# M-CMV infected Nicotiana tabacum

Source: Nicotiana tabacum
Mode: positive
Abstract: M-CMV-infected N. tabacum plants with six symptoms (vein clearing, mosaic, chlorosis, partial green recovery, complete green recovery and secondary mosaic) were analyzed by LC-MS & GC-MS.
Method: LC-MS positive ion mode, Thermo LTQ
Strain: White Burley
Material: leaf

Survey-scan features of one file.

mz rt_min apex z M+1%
617.5 4.96 2.8e4 - -
612.3 4.96 2.5e4 1 36
691.5 4.96 2.4e4 1 39
370.4 4.96 2.3e4 - -
451.4 4.96 2.2e4 - -
992.3 4.96 1.9e4 - -
421.1 4.96 1.7e4 - -
247.2 4.96 1.7e4 - -
555.4 4.96 1.7e4 - -
593.5 4.96 1.6e4 - -
675.6 4.96 1.5e4 - -
713.8 4.97 2.1e4 - -
882.3 4.97 1.8e4 - -
611.5 4.97 1.2e4 - -
439.4 4.97 1.2e4 - -
524.5 4.97 1.1e4 - -
368.5 4.98 3.0e4 - -
434.5 4.98 2.3e4 - -
547.6 4.98 2.3e4 1 44
412.6 4.98 1.8e4 - -
401.5 4.98 1.6e4 - -
369.4 4.98 1.3e4 - -
570.5 4.98 1.3e4 - -
723.5 4.98 1.2e4 - -
478.5 4.98 1.1e4 - -
278.5 4.98 2.4e4 - -
242.3 4.98 2.3e4 - -
308.6 4.98 2.2e4 - -
300.4 4.98 2.0e4 - -
887.9 4.98 1.7e4 - -
380.3 4.98 1.4e4 - -
600.7 4.98 1.3e4 - -
507.4 4.99 3.6e4 1 46
569.6 4.99 2.0e4 - -
564.3 4.99 1.4e4 - -
565.3 4.99 1.1e4 - -
894.6 4.99 1.1e4 - -
859.0 4.99 1.1e4 - -
298.3 5.00 3.9e4 - -
502.2 5.00 3.5e4 - -
299.4 5.00 2.0e4 - -
200.1 5.01 2.3e4 - -
462.2 5.01 1.5e4 - -
996.5 5.01 4.4e4 - -
338.3 5.01 3.9e4 - -
525.5 5.01 2.5e4 1 53
414.5 5.01 1.4e4 - -
577.4 5.01 1.2e4 - -
364.5 5.02 2.4e4 - -
461.5 5.02 1.9e4 - -
193.2 5.02 1.3e4 - -
244.2 5.03 3.8e4 - -
271.4 5.03 3.1e4 - -
291.3 5.03 3.1e4 - -
266.3 5.03 2.3e4 - -
322.3 5.03 2.3e4 - -
599.5 5.03 1.7e4 - -
767.5 5.03 1.5e4 - -
610.4 5.03 1.1e4 - -
314.3 5.04 4.0e4 - -
340.3 5.04 3.6e4 - -
698.8 5.04 1.7e4 - -
550.5 5.04 1.1e4 - -
251.3 5.04 3.8e4 - -
862.1 5.04 2.5e4 - -
237.2 5.04 1.8e4 - -
232.1 5.04 1.8e4 - -
885.7 5.04 1.4e4 - -
904.4 5.04 1.3e4 - -
931.9 5.04 1.3e4 - -
881.1 5.04 1.2e4 - -
812.8 5.04 1.2e4 - -
420.4 5.04 1.1e4 - -
418.5 5.05 5.1e4 - -
92.2 5.05 1.4e4 - -
447.3 5.05 1.4e4 - -
387.5 5.05 1.2e4 - -
327.5 5.06 5.1e4 - -
298.5 5.06 3.4e4 - -
293.3 5.06 2.5e4 - -
325.4 5.06 1.9e4 - -
671.4 5.06 1.4e4 - -
707.7 5.06 1.4e4 - -
463.8 5.06 1.4e4 - -
399.4 5.06 1.2e4 - -
421.5 5.06 1.1e4 - -
437.4 5.06 3.7e4 - -
643.5 5.06 2.4e4 1 49
990.9 5.06 2.2e4 - -
638.2 5.06 2.1e4 - -
793.5 5.06 1.9e4 - -
294.4 5.06 1.6e4 - -
358.3 5.06 1.1e4 - -
432.1 5.07 5.9e4 - -
400.5 5.07 5.1e4 - -
355.6 5.07 5.1e4 - -
637.7 5.07 1.6e4 - -
369.3 5.07 1.5e4 - -
466.4 5.07 1.2e4 - -
597.5 5.07 1.1e4 - -
209.2 5.08 2.1e4 - -
277.4 5.08 2.1e4 - -
342.4 5.08 2.1e4 - -
458.4 5.08 1.2e4 - -
480.4 5.08 1.2e4 - -
312.3 5.08 6.1e4 - -
317.4 5.08 3.4e4 - -
598.3 5.08 2.9e4 - -
882.3 5.08 2.5e4 - -
250.1 5.08 2.5e4 - -
603.4 5.08 2.3e4 - -
713.7 5.08 1.5e4 - -
767.8 5.09 3.6e4 - -
659.5 5.09 3.3e4 1 34
371.3 5.09 2.5e4 - -
583.5 5.09 2.1e4 1 53
940.3 5.09 2.1e4 - -
427.4 5.09 1.8e4 - -
423.3 5.09 1.3e4 - -
697.9 5.09 1.1e4 - -
574.4 5.09 1.1e4 - -
346.4 5.10 6.4e4 - -
567.5 5.10 4.2e4 1 53
470.5 5.10 2.6e4 - -
377.3 5.10 1.8e4 - -
729.0 5.10 1.7e4 - -
359.5 5.10 5.0e4 - -
609.6 5.10 5.0e4 1 50
320.3 5.10 2.1e4 - -
380.4 5.10 1.9e4 - -
405.2 5.10 1.4e4 - -
578.7 5.10 1.3e4 - -
715.6 5.11 3.2e4 1 43
402.6 5.11 3.0e4 - -
254.3 5.12 3.2e4 - -
906.4 5.12 2.1e4 - -
654.0 5.12 2.1e4 - -
859.6 5.12 1.9e4 - -
887.8 5.12 1.9e4 - -
255.3 5.12 1.6e4 - -
509.5 5.12 1.6e4 - -
675.6 5.12 1.5e4 - -
750.2 5.12 1.4e4 - -
455.4 5.12 1.3e4 - -
601.5 5.12 1.2e4 - -
113.0 5.12 1.2e4 - -
504.4 5.12 1.1e4 - -
219.2 5.12 1.1e4 - -
606.6 5.12 1.1e4 - -
436.4 5.13 4.6e4 - -
657.5 5.13 3.4e4 - -
652.2 5.13 3.3e4 - -
354.5 5.13 2.8e4 - -
511.4 5.13 2.6e4 - -
472.6 5.13 2.3e4 - -
855.0 5.13 1.8e4 - -
945.7 5.13 1.7e4 - -
512.5 5.13 1.5e4 - -
527.5 5.13 1.4e4 1 50
415.3 5.13 6.2e4 1 37
759.1 5.13 5.4e4 1 37
234.1 5.13 3.8e4 - -
460.4 5.13 3.3e4 1 39
446.2 5.13 3.2e4 - -
780.9 5.13 3.2e4 - -
502.4 5.13 3.1e4 1 47
149.1 5.13 2.7e4 - -
453.4 5.13 2.6e4 - -
253.3 5.13 2.5e4 - -
697.0 5.13 2.4e4 - -
507.4 5.13 2.3e4 - -
845.3 5.13 2.1e4 - -
506.5 5.13 1.9e4 - -
505.4 5.13 1.8e4 - -
848.6 5.13 1.6e4 - -
868.2 5.13 1.4e4 - -
782.8 5.13 1.4e4 1 66
844.6 5.13 1.3e4 - -
594.3 5.13 1.2e4 - -
537.4 5.13 1.2e4 - -
776.9 5.13 1.1e4 - -
894.8 5.13 1.1e4 1 89
231.1 5.14 3.5e4 - -
668.3 5.14 2.8e4 1 54
453.3 5.14 2.3e4 - -
799.7 5.14 1.7e4 - -
749.5 5.14 1.6e4 - -
801.8 5.14 1.5e4 - -
785.0 5.14 1.3e4 - -
865.9 5.14 1.3e4 - -
794.1 5.14 1.2e4 - -
904.2 5.14 1.1e4 - -
593.4 5.14 1.1e4 - -
673.5 5.15 6.0e4 1 42
335.4 5.15 5.5e4 - -
217.1 5.15 4.0e4 - -
321.2 5.15 3.0e4 - -
239.3 5.15 3.0e4 - -
653.4 5.15 2.1e4 1 65
617.2 5.15 1.5e4 - -
